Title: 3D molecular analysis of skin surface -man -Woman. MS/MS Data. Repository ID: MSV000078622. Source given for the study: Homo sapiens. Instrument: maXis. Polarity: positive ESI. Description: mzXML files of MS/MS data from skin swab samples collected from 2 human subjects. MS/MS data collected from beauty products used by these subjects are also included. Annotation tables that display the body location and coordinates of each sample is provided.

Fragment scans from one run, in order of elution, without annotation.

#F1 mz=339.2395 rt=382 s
| 116.0963 | 59 |
| 142.9346 | 100 |
| 143.9392 | 54 |
| 198.9918 | 68 |
| 200.1781 | 90 |
| 207.9744 | 79 |
| 254.8119 | 89 |
| 255.9442 | 62 |
| 263.1984 | 62 |
| 264.0739 | 33 |
| 286.6968 | 59 |
| 300.0691 | 59 |
| 312.8200 | 44 |
| 315.1646 | 65 |
| 316.1544 | 62 |
| 324.3259 | 44 |
| 337.0932 | 59 |
| 337.1603 | 52 |
| 337.2042 | 60 |
| 337.3211 | 46 |

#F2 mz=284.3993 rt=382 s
| 93.1173 | 25 |
| 109.1003 | 72 |
| 117.0867 | 49 |
| 153.0449 | 29 |
| 153.0867 | 61 |
| 167.9147 | 14 |
| 176.1530 | 100 |
| 185.8017 | 60 |
| 194.7818 | 7 |
| 225.7564 | 50 |
| 229.0207 | 26 |
| 236.2524 | 78 |
| 264.9347 | 21 |
| 269.1649 | 56 |
| 272.7512 | 40 |
| 281.7057 | 39 |
| 282.2536 | 65 |

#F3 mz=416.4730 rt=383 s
| 120.9284 | 33 |
| 123.0446 | 33 |
| 136.9218 | 33 |
| 161.0329 | 33 |
| 174.9797 | 28 |
| 297.2771 | 91 |
| 298.2898 | 29 |
| 306.9495 | 27 |
| 333.1380 | 100 |
| 335.1755 | 33 |
| 345.2234 | 31 |
| 345.3195 | 26 |
| 351.1537 | 34 |
| 351.1899 | 26 |
| 352.1526 | 31 |
| 353.1443 | 29 |
| 353.1764 | 33 |
| 368.9106 | 49 |
| 373.1610 | 34 |
| 376.1870 | 30 |
| 382.1353 | 26 |
| 394.2168 | 41 |

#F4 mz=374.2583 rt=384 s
| 131.0979 | 26 |
| 186.2113 | 25 |
| 241.2171 | 30 |
| 253.2106 | 26 |
| 253.9932 | 34 |
| 265.2519 | 23 |
| 269.2495 | 34 |
| 283.1165 | 30 |
| 283.2610 | 59 |
| 284.2678 | 31 |
| 289.1510 | 30 |
| 294.0641 | 30 |
| 316.1577 | 16 |
| 317.1739 | 27 |
| 322.3650 | 34 |
| 331.1877 | 22 |
| 333.1568 | 27 |
| 340.6802 | 31 |
| 343.2558 | 40 |
| 372.1585 | 28 |
| 372.3461 | 100 |
| 372.4118 | 14 |

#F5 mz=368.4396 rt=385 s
| 109.1002 | 49 |
| 112.9894 | 56 |
| 131.9513 | 78 |
| 136.9273 | 81 |
| 177.9453 | 38 |
| 192.0753 | 71 |
| 194.1601 | 58 |
| 229.0206 | 34 |
| 237.2228 | 48 |
| 285.1322 | 45 |
| 324.9316 | 57 |
| 327.1991 | 100 |
| 328.8636 | 39 |
| 335.1793 | 47 |
| 343.2559 | 57 |
| 345.2045 | 40 |
| 345.2346 | 47 |
| 345.6784 | 73 |
| 348.1837 | 69 |
| 351.3318 | 65 |
| 366.1339 | 47 |
| 366.2671 | 36 |

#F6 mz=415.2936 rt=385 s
| 111.1191 | 56 |
| 154.9296 | 55 |
| 175.1430 | 45 |
| 176.1265 | 59 |
| 244.2241 | 51 |
| 257.9247 | 62 |
| 297.2741 | 100 |
| 297.3283 | 77 |
| 298.0767 | 69 |
| 298.2791 | 73 |
| 308.9748 | 55 |
| 333.1418 | 68 |
| 351.1505 | 58 |
| 357.1437 | 72 |
| 369.1539 | 75 |
| 371.1728 | 68 |
| 372.1317 | 55 |
| 372.6847 | 70 |
| 379.3091 | 63 |
| 393.1787 | 56 |
| 395.0352 | 61 |
| 413.2782 | 63 |

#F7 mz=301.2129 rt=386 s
| 95.0880 | 64 |
| 182.0993 | 36 |
| 191.0951 | 24 |
| 227.0588 | 52 |
| 229.0329 | 49 |
| 245.0812 | 100 |
| 262.1344 | 27 |
| 265.2491 | 61 |
| 272.8960 | 49 |
| 283.2408 | 47 |
| 285.1661 | 48 |
| 285.2770 | 55 |

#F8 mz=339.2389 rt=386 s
| 76.9948 | 82 |
| 103.0758 | 53 |
| 142.9384 | 71 |
| 253.1001 | 31 |
| 257.1139 | 51 |
| 272.8861 | 53 |
| 278.1140 | 61 |
| 301.1384 | 80 |
| 319.8020 | 67 |
| 324.3261 | 69 |
| 337.1021 | 100 |

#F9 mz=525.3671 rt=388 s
| 95.0860 | 37 |
| 142.0714 | 41 |
| 183.1344 | 35 |
| 191.2022 | 58 |
| 207.0515 | 53 |
| 212.9361 | 40 |
| 223.1395 | 47 |
| 226.1272 | 34 |
| 233.0643 | 73 |
| 241.1487 | 100 |
| 269.1729 | 42 |
| 313.2108 | 40 |
| 357.2286 | 43 |
| 376.2309 | 50 |
| 379.1814 | 36 |
| 406.7195 | 46 |
| 455.2352 | 38 |
| 475.7711 | 59 |
| 488.3392 | 39 |
| 499.5046 | 39 |
| 523.1693 | 40 |
| 523.3099 | 45 |

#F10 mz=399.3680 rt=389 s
| 136.9739 | 63 |
| 197.1882 | 86 |
| 223.0647 | 75 |
| 261.0399 | 80 |
| 263.1208 | 53 |
| 275.1287 | 86 |
| 282.8052 | 73 |
| 283.2751 | 73 |
| 298.8672 | 71 |
| 300.9278 | 84 |
| 301.1245 | 69 |
| 301.6980 | 80 |
| 309.2729 | 90 |
| 310.3040 | 82 |
| 335.1938 | 73 |
| 365.1483 | 61 |
| 368.9451 | 100 |
| 376.2268 | 92 |
| 397.2328 | 65 |
| 397.2885 | 57 |
| 397.7368 | 63 |
| 399.3624 | 80 |

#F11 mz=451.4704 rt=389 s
| 133.0855 | 26 |
| 135.1011 | 19 |
| 165.1084 | 20 |
| 199.0282 | 16 |
| 227.1155 | 19 |
| 239.1511 | 22 |
| 264.0640 | 19 |
| 265.1677 | 27 |
| 274.1856 | 24 |
| 283.0998 | 30 |
| 304.1359 | 20 |
| 314.9914 | 16 |
| 324.3150 | 20 |
| 346.3075 | 29 |
| 407.1928 | 18 |
| 415.2503 | 22 |
| 419.2351 | 16 |
| 424.2469 | 20 |
| 427.2275 | 17 |
| 431.2591 | 21 |
| 433.3317 | 20 |
| 449.3699 | 100 |

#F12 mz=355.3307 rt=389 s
| 131.0888 | 23 |
| 141.1030 | 29 |
| 142.0760 | 25 |
| 144.9219 | 33 |
| 168.8880 | 30 |
| 179.9681 | 32 |
| 192.9283 | 37 |
| 217.1082 | 24 |
| 226.1181 | 29 |
| 229.0989 | 34 |
| 238.9143 | 30 |
| 295.2733 | 23 |
| 315.2916 | 34 |
| 320.0721 | 27 |
| 331.2964 | 37 |
| 332.3040 | 37 |
| 333.3022 | 31 |
| 337.2697 | 34 |
| 353.1605 | 40 |
| 353.3036 | 30 |
| 353.3520 | 100 |
| 353.4196 | 27 |

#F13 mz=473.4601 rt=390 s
| 141.8865 | 56 |
| 159.1199 | 52 |
| 177.1103 | 100 |
| 198.9021 | 55 |
| 222.9728 | 52 |
| 226.1153 | 92 |
| 232.1509 | 85 |
| 273.0602 | 48 |
| 274.0211 | 63 |
| 325.2009 | 47 |
| 345.1609 | 48 |
| 354.2170 | 48 |
| 368.3494 | 60 |
| 377.8536 | 79 |
| 388.1529 | 50 |
| 430.9290 | 56 |
| 441.3168 | 66 |
| 441.7725 | 55 |
| 446.8894 | 68 |
| 471.0783 | 53 |
| 471.2899 | 73 |
| 471.3554 | 63 |

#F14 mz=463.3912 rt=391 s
| 99.0396 | 71 |
| 119.0824 | 75 |
| 129.1506 | 82 |
| 267.0895 | 50 |
| 271.1598 | 64 |
| 311.0910 | 79 |
| 337.1494 | 71 |
| 384.2740 | 71 |
| 419.1847 | 62 |
| 420.1589 | 61 |
| 421.3384 | 48 |
| 425.2027 | 66 |
| 425.3390 | 64 |
| 437.0012 | 95 |
| 445.3302 | 50 |
| 452.2768 | 77 |
| 452.7763 | 96 |
| 459.9744 | 80 |
| 460.2029 | 66 |
| 460.7922 | 75 |
| 461.2914 | 100 |
| 461.3732 | 95 |

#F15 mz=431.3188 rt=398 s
| 126.1295 | 56 |
| 195.1346 | 53 |
| 213.1656 | 58 |
| 226.9538 | 44 |
| 233.0491 | 48 |
| 256.8044 | 39 |
| 311.3034 | 100 |
| 327.2242 | 41 |
| 341.2059 | 48 |
| 380.2491 | 75 |
| 385.3434 | 46 |
| 390.2231 | 62 |
| 409.3561 | 72 |
| 412.3648 | 46 |
| 413.2178 | 59 |
| 421.2200 | 58 |
| 428.2091 | 48 |
| 428.3752 | 73 |
| 428.7014 | 61 |
| 429.1259 | 45 |
| 429.1559 | 49 |
| 429.2454 | 52 |

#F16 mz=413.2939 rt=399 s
| 95.9105 | 63 |
| 183.2100 | 63 |
| 210.1120 | 73 |
| 212.2546 | 75 |
| 229.9825 | 64 |
| 244.8871 | 68 |
| 250.7758 | 56 |
| 259.1759 | 53 |
| 265.1293 | 90 |
| 281.9030 | 64 |
| 283.2643 | 61 |
| 291.2293 | 59 |
| 299.0500 | 61 |
| 333.2446 | 85 |
| 374.7007 | 100 |
| 375.8377 | 83 |
| 393.2621 | 54 |
| 395.2690 | 76 |
| 396.3418 | 75 |
| 411.2063 | 64 |
| 411.3112 | 58 |
| 411.3663 | 70 |

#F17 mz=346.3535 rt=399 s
| 90.8807 | 61 |
| 97.9674 | 80 |
| 124.9903 | 86 |
| 144.9700 | 80 |
| 151.1140 | 84 |
| 153.0327 | 76 |
| 209.1498 | 61 |
| 226.8461 | 80 |
| 242.8178 | 71 |
| 289.0264 | 24 |
| 289.1955 | 100 |
| 292.1842 | 88 |
| 293.1373 | 55 |
| 302.2309 | 69 |
| 324.1650 | 71 |
| 330.2800 | 25 |

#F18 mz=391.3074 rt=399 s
| 149.0227 | 18 |
| 228.7891 | 16 |
| 233.1526 | 21 |
| 253.9303 | 18 |
| 262.7308 | 18 |
| 311.2542 | 100 |
| 311.3370 | 4 |
| 312.2680 | 17 |
| 322.9302 | 30 |
| 325.2349 | 46 |
| 330.2113 | 26 |
| 336.2661 | 24 |
| 341.2318 | 15 |
| 352.0598 | 9 |
| 354.1798 | 17 |
| 389.0985 | 16 |
| 389.2236 | 19 |
| 391.3074 | 14 |

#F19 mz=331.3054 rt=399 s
| 119.0716 | 85 |
| 161.9055 | 12 |
| 184.8835 | 73 |
| 203.0911 | 75 |
| 229.8859 | 77 |
| 230.9642 | 62 |
| 239.2346 | 29 |
| 245.8097 | 17 |
| 272.1143 | 58 |
| 289.1786 | 100 |
| 291.1410 | 56 |
| 293.1645 | 79 |
| 308.2202 | 92 |
| 329.1167 | 81 |
| 329.2358 | 17 |

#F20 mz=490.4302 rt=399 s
| 123.1155 | 54 |
| 139.9898 | 53 |
| 169.1237 | 59 |
| 173.0430 | 68 |
| 174.0311 | 54 |
| 204.1672 | 51 |
| 232.1177 | 67 |
| 241.1001 | 49 |
| 241.9567 | 66 |
| 257.1756 | 59 |
| 315.1508 | 67 |
| 325.1760 | 51 |
| 403.7238 | 57 |
| 411.1942 | 53 |
| 425.1784 | 100 |
| 432.0659 | 63 |
| 453.2128 | 53 |
| 453.2933 | 75 |
| 465.0650 | 53 |
| 487.3646 | 51 |
| 488.2078 | 67 |
| 488.2842 | 68 |

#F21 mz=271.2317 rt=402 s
| 107.1020 | 10 |
| 125.0992 | 100 |
| 135.0087 | 54 |
| 158.9668 | 68 |
| 173.1005 | 71 |
| 193.1884 | 54 |
| 223.9186 | 56 |
| 231.1455 | 76 |
| 237.2260 | 81 |
| 243.1930 | 83 |

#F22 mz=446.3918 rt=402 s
| 84.9838 | 40 |
| 95.0899 | 58 |
| 148.8065 | 37 |
| 212.0632 | 41 |
| 242.9324 | 33 |
| 294.9352 | 30 |
| 310.2845 | 43 |
| 310.3160 | 44 |
| 312.2433 | 30 |
| 333.2553 | 28 |
| 341.3750 | 33 |
| 354.2396 | 30 |
| 384.7227 | 27 |
| 409.1952 | 33 |
| 421.3385 | 27 |
| 435.2893 | 36 |
| 439.8343 | 30 |
| 443.2836 | 34 |
| 443.3296 | 100 |
| 443.3842 | 38 |
| 444.3583 | 50 |
| 446.3872 | 34 |

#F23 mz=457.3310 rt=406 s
| 82.8712 | 93 |
| 109.0981 | 73 |
| 240.9855 | 61 |
| 277.0065 | 68 |
| 277.2483 | 93 |
| 282.2301 | 100 |
| 293.1539 | 98 |
| 309.1917 | 70 |
| 327.2527 | 61 |
| 332.2424 | 93 |
| 344.3147 | 64 |
| 353.2700 | 82 |
| 368.2117 | 66 |
| 370.1309 | 66 |
| 375.1624 | 61 |
| 377.3220 | 79 |
| 388.1801 | 62 |
| 412.2780 | 75 |
| 413.2660 | 61 |
| 415.1815 | 77 |
| 439.3417 | 59 |
| 455.2597 | 75 |

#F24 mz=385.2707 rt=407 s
| 89.9365 | 51 |
| 125.0969 | 62 |
| 149.1293 | 72 |
| 153.9495 | 68 |
| 166.1121 | 82 |
| 183.9699 | 58 |
| 214.7632 | 49 |
| 221.1550 | 78 |
| 257.1487 | 46 |
| 314.9931 | 75 |
| 317.2023 | 68 |
| 327.2706 | 69 |
| 338.9710 | 80 |
| 341.2438 | 89 |
| 342.2170 | 80 |
| 343.1968 | 34 |
| 345.2087 | 48 |
| 348.1539 | 77 |
| 367.3035 | 100 |
| 383.1745 | 38 |
| 383.2836 | 55 |
| 383.3966 | 77 |

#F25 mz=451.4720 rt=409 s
| 117.0888 | 44 |
| 133.0889 | 39 |
| 171.1113 | 39 |
| 177.1127 | 93 |
| 181.0802 | 35 |
| 213.2184 | 100 |
| 213.7875 | 49 |
| 221.1343 | 36 |
| 222.1414 | 39 |
| 227.0226 | 43 |
| 257.2466 | 62 |
| 258.2506 | 39 |
| 277.2482 | 39 |
| 281.2433 | 38 |
| 284.1754 | 44 |
| 363.3180 | 55 |
| 372.9150 | 38 |
| 383.1814 | 75 |
| 384.1761 | 39 |
| 396.0560 | 48 |
| 431.3133 | 38 |
| 449.3403 | 37 |

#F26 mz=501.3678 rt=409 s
| 142.9430 | 64 |
| 189.0374 | 76 |
| 191.0096 | 69 |
| 202.2467 | 82 |
| 231.1907 | 69 |
| 241.1399 | 97 |
| 246.1837 | 73 |
| 257.1330 | 64 |
| 271.1924 | 71 |
| 305.1917 | 82 |
| 309.7586 | 64 |
| 379.1617 | 81 |
| 383.2524 | 97 |
| 433.1867 | 76 |
| 441.9897 | 64 |
| 462.1477 | 82 |
| 472.3614 | 64 |
| 490.4869 | 66 |
| 495.0362 | 100 |
| 497.2078 | 66 |
| 498.3176 | 77 |
| 499.3533 | 71 |

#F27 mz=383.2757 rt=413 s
| 127.0338 | 63 |
| 149.9469 | 71 |
| 150.0492 | 68 |
| 157.0160 | 69 |
| 202.1675 | 50 |
| 226.1600 | 74 |
| 235.9038 | 69 |
| 263.9639 | 73 |
| 270.8191 | 50 |
| 281.3016 | 66 |
| 291.1508 | 76 |
| 322.2790 | 71 |
| 325.2043 | 47 |
| 326.2026 | 50 |
| 329.9290 | 61 |
| 341.2057 | 56 |
| 342.2172 | 48 |
| 345.2088 | 53 |
| 349.1348 | 79 |
| 364.3732 | 100 |
| 374.0380 | 56 |
| 381.3274 | 74 |

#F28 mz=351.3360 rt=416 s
| 81.0788 | 71 |
| 97.9712 | 54 |
| 102.1084 | 48 |
| 118.9998 | 80 |
| 151.1480 | 64 |
| 168.8519 | 71 |
| 197.1157 | 64 |
| 235.8794 | 54 |
| 236.9440 | 46 |
| 276.0404 | 82 |
| 291.1610 | 54 |
| 307.1066 | 89 |
| 309.9339 | 63 |
| 313.3551 | 93 |
| 326.7167 | 82 |
| 326.8390 | 100 |
| 331.2639 | 86 |
| 331.3033 | 82 |
| 349.1535 | 70 |
| 349.1838 | 98 |
| 349.2130 | 46 |
| 349.2736 | 68 |

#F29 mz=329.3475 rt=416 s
| 121.0992 | 37 |
| 134.9985 | 37 |
| 135.1184 | 52 |
| 136.1230 | 35 |
| 149.1464 | 45 |
| 157.9824 | 54 |
| 165.1647 | 34 |
| 177.1605 | 47 |
| 211.1484 | 34 |
| 215.1893 | 40 |
| 216.9118 | 32 |
| 219.2124 | 100 |
| 220.2122 | 40 |
| 237.2219 | 69 |
| 238.2168 | 33 |
| 256.2307 | 32 |
| 287.1214 | 33 |
| 311.2540 | 65 |
| 312.2607 | 38 |
| 313.1614 | 36 |
| 322.8655 | 33 |
| 327.2780 | 47 |

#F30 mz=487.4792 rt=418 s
| 88.9430 | 69 |
| 128.9538 | 73 |
| 132.9864 | 63 |
| 160.9875 | 58 |
| 194.0048 | 100 |
| 196.0861 | 68 |
| 204.7785 | 64 |
| 211.1078 | 86 |
| 260.0603 | 56 |
| 265.1579 | 69 |
| 270.1186 | 80 |
| 283.2570 | 68 |
| 289.0630 | 76 |
| 313.2492 | 56 |
| 346.1926 | 71 |
| 351.2458 | 68 |
| 354.2503 | 58 |
| 361.2010 | 90 |
| 406.2216 | 64 |
| 470.3439 | 69 |
| 485.2920 | 76 |
| 485.3797 | 61 |

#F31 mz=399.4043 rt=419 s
| 106.0543 | 57 |
| 139.0073 | 71 |
| 154.1594 | 100 |
| 161.1365 | 78 |
| 170.0017 | 43 |
| 184.0698 | 63 |
| 185.0754 | 43 |
| 213.2119 | 47 |
| 219.2477 | 53 |
| 220.1974 | 37 |
| 274.2284 | 45 |
| 283.2605 | 39 |
| 285.1960 | 37 |
| 308.0626 | 39 |
| 311.2969 | 100 |
| 312.3129 | 45 |
| 321.0588 | 37 |
| 333.1496 | 50 |
| 337.1235 | 39 |
| 353.1652 | 47 |
| 363.8719 | 53 |
| 397.3004 | 59 |

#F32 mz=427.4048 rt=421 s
| 114.0855 | 97 |
| 128.0809 | 100 |
| 136.1786 | 49 |
| 163.8707 | 74 |
| 226.1779 | 92 |
| 254.7930 | 97 |
| 268.3296 | 66 |
| 288.9312 | 66 |
| 294.8801 | 88 |
| 297.1361 | 59 |
| 311.1820 | 79 |
| 311.2816 | 75 |
| 315.0125 | 48 |
| 357.0458 | 57 |
| 377.3159 | 90 |
| 387.2515 | 72 |
| 388.3211 | 84 |
| 391.2241 | 72 |
| 416.0453 | 72 |
| 417.2556 | 80 |
| 420.7827 | 82 |
| 425.2750 | 59 |

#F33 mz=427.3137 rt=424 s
| 142.9373 | 77 |
| 143.9297 | 70 |
| 171.1349 | 58 |
| 174.0783 | 86 |
| 176.8616 | 56 |
| 226.9509 | 49 |
| 236.0966 | 84 |
| 283.8908 | 54 |
| 293.0555 | 54 |
| 310.3232 | 28 |
| 311.2966 | 68 |
| 324.3548 | 35 |
| 327.2351 | 47 |
| 344.1342 | 100 |
| 351.7537 | 53 |
| 351.8769 | 49 |
| 371.1541 | 46 |
| 391.3349 | 39 |
| 413.3029 | 47 |
| 425.2481 | 51 |
| 425.2891 | 53 |
| 425.3203 | 67 |

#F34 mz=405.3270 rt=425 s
| 181.9490 | 11 |
| 220.9276 | 9 |
| 270.9765 | 13 |
| 273.0636 | 4 |
| 288.1745 | 5 |
| 310.8912 | 10 |
| 313.2644 | 10 |
| 314.2824 | 10 |
| 319.2223 | 9 |
| 323.2378 | 10 |
| 325.2697 | 100 |
| 326.2764 | 9 |
| 327.2855 | 8 |
| 332.2899 | 8 |
| 366.1533 | 9 |
| 378.3410 | 14 |
| 387.1894 | 14 |
| 388.3256 | 8 |
| 403.1682 | 11 |

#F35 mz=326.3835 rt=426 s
| 99.0002 | 33 |
| 128.9519 | 29 |
| 161.1318 | 51 |
| 165.1829 | 41 |
| 181.0566 | 54 |
| 238.9517 | 43 |
| 247.2438 | 47 |
| 251.2425 | 61 |
| 257.1333 | 30 |
| 267.1810 | 38 |
| 267.2915 | 28 |
| 267.3208 | 28 |
| 277.9981 | 33 |
| 280.9252 | 64 |
| 285.2694 | 80 |
| 285.3035 | 41 |
| 286.2870 | 50 |
| 303.2870 | 32 |
| 307.2570 | 33 |
| 309.2726 | 100 |
| 309.7383 | 30 |
| 310.0466 | 34 |

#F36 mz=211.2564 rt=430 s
| 95.0822 | 100 |
| 109.1047 | 95 |
| 137.1279 | 100 |
| 146.0958 | 93 |
| 171.0934 | 72 |
| 183.0835 | 28 |

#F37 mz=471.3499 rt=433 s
| 142.9427 | 80 |
| 191.1803 | 61 |
| 201.1702 | 73 |
| 203.9425 | 81 |
| 237.0820 | 93 |
| 250.1836 | 70 |
| 254.1394 | 95 |
| 278.1305 | 61 |
| 294.2077 | 53 |
| 335.1794 | 71 |
| 380.1623 | 41 |
| 383.2489 | 61 |
| 391.2678 | 53 |
| 416.9431 | 85 |
| 433.2492 | 70 |
| 435.8000 | 68 |
| 453.3777 | 46 |
| 464.6614 | 41 |
| 469.2533 | 70 |
| 469.3287 | 75 |
| 469.3775 | 100 |
| 469.4689 | 54 |

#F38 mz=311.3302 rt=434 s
| 136.0440 | 75 |
| 151.1064 | 85 |
| 158.9616 | 56 |
| 161.0961 | 75 |
| 165.1620 | 89 |
| 205.9876 | 75 |
| 224.9527 | 100 |
| 309.1321 | 62 |
| 309.1566 | 62 |
| 309.7551 | 85 |

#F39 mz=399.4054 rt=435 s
| 100.0360 | 55 |
| 109.1064 | 85 |
| 115.0822 | 55 |
| 116.0705 | 51 |
| 159.1222 | 81 |
| 216.2529 | 72 |
| 217.1931 | 52 |
| 221.0455 | 91 |
| 225.1378 | 100 |
| 273.9319 | 40 |
| 275.1022 | 61 |
| 293.7503 | 67 |
| 304.9518 | 55 |
| 310.3152 | 52 |
| 311.2978 | 52 |
| 312.2956 | 42 |
| 330.2469 | 64 |
| 357.2000 | 58 |
| 371.1956 | 49 |
| 371.3605 | 48 |
| 381.3484 | 69 |
| 382.3570 | 61 |

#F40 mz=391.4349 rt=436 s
| 177.1073 | 57 |
| 186.1921 | 32 |
| 195.1204 | 82 |
| 195.7908 | 17 |
| 214.8710 | 57 |
| 298.9598 | 87 |
| 343.9341 | 42 |
| 347.3245 | 100 |
| 348.2056 | 88 |
| 351.2530 | 72 |
| 353.2525 | 57 |
| 363.6895 | 73 |
| 370.7661 | 80 |
| 387.0867 | 68 |
| 389.1054 | 45 |
| 389.2349 | 78 |
| 389.2663 | 58 |

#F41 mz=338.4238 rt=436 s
| 143.1285 | 62 |
| 170.1547 | 79 |
| 183.8780 | 83 |
| 222.2302 | 87 |
| 226.9025 | 98 |
| 247.2461 | 72 |
| 252.0245 | 68 |
| 279.2726 | 57 |
| 296.3304 | 87 |
| 303.3034 | 81 |
| 317.1241 | 53 |
| 319.9970 | 91 |
| 321.3125 | 77 |
| 322.3095 | 100 |
| 336.7726 | 19 |

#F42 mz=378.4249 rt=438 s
| 136.9226 | 32 |
| 271.0580 | 100 |
| 292.3504 | 90 |
| 297.2321 | 63 |
| 308.9782 | 66 |
| 312.9852 | 83 |
| 336.6816 | 88 |
| 363.3002 | 100 |

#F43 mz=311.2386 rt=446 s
| 118.0836 | 26 |
| 135.0433 | 70 |
| 136.0466 | 34 |
| 146.0741 | 38 |
| 161.0919 | 42 |
| 162.0979 | 100 |
| 163.1002 | 29 |
| 163.1383 | 22 |
| 177.0575 | 48 |
| 184.1727 | 24 |
| 203.0997 | 42 |
| 248.9329 | 36 |
| 250.9019 | 22 |
| 255.1016 | 21 |
| 256.1036 | 24 |
| 257.9825 | 25 |
| 274.1564 | 21 |
| 285.2200 | 26 |
| 288.1611 | 32 |
| 289.1110 | 36 |
| 309.1362 | 29 |
| 309.1782 | 29 |

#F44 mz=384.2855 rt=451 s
| 111.0773 | 44 |
| 117.9842 | 46 |
| 127.8943 | 40 |
| 129.9774 | 54 |
| 153.0967 | 63 |
| 200.9926 | 44 |
| 247.0215 | 41 |
| 256.1768 | 82 |
| 269.2336 | 56 |
| 272.0716 | 100 |
| 296.3037 | 68 |
| 301.1422 | 41 |
| 306.7583 | 45 |
| 315.0024 | 37 |
| 323.2485 | 38 |
| 325.2155 | 43 |
| 337.7966 | 49 |
| 343.1126 | 41 |
| 365.1869 | 38 |
| 367.3269 | 39 |
| 368.3858 | 45 |
| 382.3343 | 46 |

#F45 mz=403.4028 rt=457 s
| 76.9947 | 13 |
| 77.9176 | 9 |
| 101.0755 | 9 |
| 120.9153 | 13 |
| 138.9885 | 6 |
| 153.8878 | 7 |
| 171.1387 | 100 |
| 172.1382 | 33 |
| 270.9729 | 8 |
| 386.2733 | 9 |
| 401.2563 | 7 |

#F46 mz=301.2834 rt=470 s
| 111.9978 | 52 |
| 114.9182 | 23 |
| 125.9085 | 62 |
| 175.1275 | 44 |
| 202.1905 | 35 |
| 238.7456 | 21 |
| 240.2359 | 46 |
| 243.2491 | 40 |
| 257.2505 | 61 |
| 258.2519 | 100 |
| 260.0962 | 17 |
| 276.2690 | 40 |
| 281.1619 | 46 |
| 285.2940 | 58 |
| 287.7763 | 40 |

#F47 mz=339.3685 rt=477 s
| 122.8663 | 70 |
| 133.0854 | 98 |
| 135.0020 | 95 |
| 250.0078 | 80 |
| 270.9767 | 95 |
| 286.2797 | 70 |
| 305.8150 | 100 |
| 310.2814 | 59 |
| 321.3271 | 95 |
| 323.2775 | 70 |
| 337.2231 | 91 |
| 337.7860 | 52 |

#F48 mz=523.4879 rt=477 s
| 167.1013 | 37 |
| 177.1080 | 44 |
| 257.3152 | 41 |
| 271.7865 | 43 |
| 276.9509 | 40 |
| 310.1728 | 49 |
| 312.3070 | 45 |
| 313.2853 | 50 |
| 341.2616 | 42 |
| 350.2891 | 43 |
| 386.1335 | 40 |
| 387.1233 | 47 |
| 434.3233 | 40 |
| 459.3078 | 51 |
| 468.9266 | 64 |
| 469.2585 | 51 |
| 485.4030 | 37 |
| 498.6921 | 41 |
| 499.3277 | 52 |
| 500.2974 | 56 |
| 521.3436 | 100 |
| 521.6512 | 38 |

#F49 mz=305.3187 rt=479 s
| 130.1478 | 60 |
| 161.1345 | 77 |
| 167.1400 | 96 |
| 202.8760 | 100 |
| 212.7944 | 65 |
| 236.1001 | 63 |
| 249.9168 | 62 |
| 303.1314 | 67 |

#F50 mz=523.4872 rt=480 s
| 184.8838 | 29 |
| 209.1213 | 35 |
| 226.9603 | 36 |
| 257.1047 | 35 |
| 319.0096 | 24 |
| 320.1869 | 33 |
| 322.0695 | 27 |
| 327.1564 | 31 |
| 328.7455 | 28 |
| 339.2944 | 28 |
| 339.9618 | 37 |
| 340.2847 | 29 |
| 352.7551 | 28 |
| 376.1584 | 33 |
| 388.8494 | 32 |
| 412.9072 | 25 |
| 443.7496 | 24 |
| 450.4474 | 24 |
| 457.1826 | 24 |
| 485.3637 | 28 |
| 499.3012 | 34 |
| 521.3428 | 100 |

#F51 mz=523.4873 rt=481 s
| 107.0856 | 32 |
| 163.9068 | 44 |
| 217.8481 | 28 |
| 226.1815 | 32 |
| 249.1057 | 36 |
| 270.3156 | 28 |
| 321.2594 | 32 |
| 327.3183 | 24 |
| 339.2833 | 46 |
| 340.3874 | 33 |
| 343.1093 | 26 |
| 361.1604 | 25 |
| 380.9393 | 43 |
| 381.2966 | 24 |
| 388.7693 | 27 |
| 446.2006 | 25 |
| 472.2718 | 32 |
| 477.8923 | 29 |
| 480.2484 | 24 |
| 502.1059 | 27 |
| 521.1424 | 24 |
| 521.3422 | 100 |

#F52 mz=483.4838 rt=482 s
| 109.1005 | 43 |
| 111.0900 | 37 |
| 125.1083 | 30 |
| 129.9820 | 32 |
| 193.0891 | 31 |
| 223.8773 | 34 |
| 227.1281 | 37 |
| 239.2348 | 36 |
| 341.2432 | 45 |
| 361.3079 | 33 |
| 381.3083 | 35 |
| 383.0353 | 31 |
| 407.0453 | 38 |
| 414.9473 | 38 |
| 423.2282 | 38 |
| 427.4178 | 40 |
| 443.2885 | 33 |
| 455.0705 | 47 |
| 480.3530 | 36 |
| 481.2912 | 60 |
| 481.3186 | 63 |
| 481.3683 | 100 |

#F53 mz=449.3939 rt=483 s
| 132.9889 | 32 |
| 149.9544 | 24 |
| 185.0080 | 28 |
| 195.1098 | 29 |
| 222.0025 | 35 |
| 283.1672 | 23 |
| 299.1223 | 22 |
| 307.0338 | 19 |
| 314.9672 | 30 |
| 321.8621 | 21 |
| 345.1908 | 20 |
| 375.2093 | 21 |
| 381.2994 | 100 |
| 382.2947 | 97 |
| 382.3227 | 31 |
| 383.2960 | 24 |
| 386.4030 | 38 |
| 403.2883 | 26 |
| 447.1086 | 26 |
| 447.2161 | 29 |
| 447.3090 | 59 |
| 447.3400 | 37 |

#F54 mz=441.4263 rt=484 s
| 119.0824 | 65 |
| 157.9925 | 72 |
| 175.1353 | 82 |
| 222.0173 | 79 |
| 233.1495 | 16 |
| 259.1663 | 53 |
| 261.1946 | 58 |
| 306.9849 | 79 |
| 326.2604 | 40 |
| 331.1665 | 54 |
| 332.2283 | 47 |
| 358.1941 | 95 |
| 381.3056 | 100 |
| 382.2993 | 51 |
| 397.2653 | 46 |
| 407.2496 | 68 |
| 408.2701 | 68 |
| 413.2625 | 61 |
| 438.7127 | 60 |
| 439.2630 | 39 |
| 439.3122 | 81 |
| 439.3535 | 60 |

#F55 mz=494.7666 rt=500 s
| 180.0299 | 73 |
| 188.0953 | 71 |
| 226.9511 | 73 |
| 235.7973 | 100 |
| 242.1673 | 65 |
| 294.9355 | 73 |
| 313.2852 | 75 |
| 315.0061 | 73 |
| 330.7360 | 71 |
| 362.9245 | 67 |
| 419.3686 | 73 |
| 425.2853 | 80 |
| 428.2530 | 80 |
| 460.9124 | 80 |
| 464.2889 | 84 |
| 474.3667 | 73 |
| 492.3008 | 93 |
| 492.9941 | 87 |
| 493.2239 | 69 |

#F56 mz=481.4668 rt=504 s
| 189.1200 | 63 |
| 210.1063 | 89 |
| 226.1243 | 100 |
| 247.2688 | 34 |
| 259.0864 | 80 |
| 268.1933 | 45 |
| 273.7514 | 57 |
| 288.9183 | 70 |
| 296.9001 | 61 |
| 299.1190 | 73 |
| 321.2842 | 61 |
| 333.1612 | 84 |
| 361.1262 | 79 |
| 364.8982 | 89 |
| 408.2221 | 55 |
| 413.0282 | 73 |
| 451.3934 | 36 |
| 461.9167 | 57 |
| 477.9704 | 34 |
| 479.2806 | 77 |
| 479.3503 | 71 |
| 479.3982 | 61 |

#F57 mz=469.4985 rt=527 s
| 174.0579 | 86 |
| 194.0553 | 63 |
| 242.3007 | 90 |
| 244.9093 | 67 |
| 257.0378 | 67 |
| 287.0816 | 65 |
| 315.2607 | 90 |
| 332.9690 | 90 |
| 334.9543 | 100 |
| 351.1351 | 78 |
| 357.7090 | 82 |
| 361.1946 | 78 |
| 372.8586 | 67 |
| 383.3704 | 92 |
| 401.0821 | 100 |
| 427.2781 | 82 |
| 452.4344 | 86 |
| 457.2422 | 73 |
| 466.3752 | 94 |
| 466.8265 | 67 |
| 467.3124 | 71 |
| 467.3426 | 76 |

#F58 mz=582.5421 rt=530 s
| 129.9909 | 48 |
| 136.0070 | 40 |
| 158.9668 | 73 |
| 202.1592 | 43 |
| 246.0217 | 62 |
| 254.9806 | 39 |
| 297.2164 | 63 |
| 309.2829 | 43 |
| 326.3681 | 45 |
| 334.6660 | 41 |
| 367.0941 | 46 |
| 427.2238 | 38 |
| 431.9291 | 44 |
| 482.8542 | 51 |
| 491.3427 | 48 |
| 513.8678 | 40 |
| 526.1956 | 44 |
| 554.0120 | 49 |
| 558.3149 | 59 |
| 579.4770 | 55 |
| 580.3644 | 49 |
| 580.8622 | 100 |

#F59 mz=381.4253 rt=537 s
| 131.0253 | 69 |
| 141.1364 | 100 |
| 154.9464 | 46 |
| 158.9545 | 75 |
| 175.9764 | 73 |
| 184.8837 | 75 |
| 226.9496 | 63 |
| 244.9216 | 47 |
| 245.1023 | 41 |
| 245.1241 | 58 |
| 269.9526 | 64 |
| 314.0500 | 25 |
| 340.3690 | 73 |
| 363.1180 | 54 |
| 379.2092 | 98 |
| 379.2673 | 49 |

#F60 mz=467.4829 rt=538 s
| 134.9954 | 25 |
| 265.9597 | 18 |
| 271.9244 | 24 |
| 273.0509 | 26 |
| 276.9278 | 34 |
| 284.8139 | 19 |
| 298.3661 | 24 |
| 317.1229 | 22 |
| 324.9397 | 22 |
| 392.7932 | 39 |
| 401.9354 | 20 |
| 405.8701 | 22 |
| 407.8447 | 19 |
| 457.4720 | 21 |
| 458.8647 | 20 |
| 464.2833 | 39 |
| 464.8005 | 38 |
| 465.2287 | 26 |
| 465.3275 | 100 |
| 465.3703 | 22 |
| 465.4919 | 39 |
| 465.8347 | 90 |
